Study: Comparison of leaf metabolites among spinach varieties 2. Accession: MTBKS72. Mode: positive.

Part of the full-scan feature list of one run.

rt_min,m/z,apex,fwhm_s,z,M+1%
51.25,813.491,1.6e4,24,-,-
51.28,614.227,4.0e4,48,-,-
51.28,236.184,3.4e4,26,-,-
51.28,394.867,2.8e4,16,-,-
51.28,921.333,2.5e4,14,-,-
51.28,425.239,2.5e4,16,-,-
51.28,758.528,2.0e4,21,-,-
51.30,601.426,2.4e4,16,1,39
51.30,806.578,1.5e4,24,-,-
51.33,775.536,4.4e4,19,1,56
51.33,691.013,3.5e4,10,-,-
51.33,614.236,3.3e4,13,-,-
51.33,552.815,2.8e4,8,-,-
51.33,789.725,2.6e4,10,-,-
51.33,617.421,2.4e4,19,-,-
51.33,1105.597,2.1e4,16,-,-
51.33,460.681,1.7e4,20,-,-
51.33,1197.676,1.6e4,27,2,187
51.33,368.548,1.4e4,8,-,-
51.36,757.525,3.9e4,19,-,-
51.36,394.872,2.0e4,10,-,-
51.36,502.562,1.9e4,12,-,-
51.36,1383.804,1.6e4,24,1,87
51.39,797.517,1.5e4,26,1,59
51.39,378.031,1.3e4,15,-,-
51.41,898.552,1.9e4,15,1,56
51.41,460.654,1.6e4,21,-,-
51.44,502.543,2.0e4,13,-,-
51.47,921.317,2.1e4,20,-,-
51.47,425.232,2.0e4,30,-,-
51.49,541.282,3.8e4,26,-,-
51.49,789.690,3.1e4,7,-,-
51.49,394.852,2.8e4,17,-,-
51.49,1105.542,2.2e4,11,-,-
51.52,1105.572,2.4e4,23,-,-
51.55,552.806,3.5e4,25,-,-
51.61,1381.948,2.7e4,15,-,-
51.61,1123.619,1.7e4,259,-,-
51.63,690.987,3.7e4,16,-,-
51.63,552.796,2.9e4,25,-,-
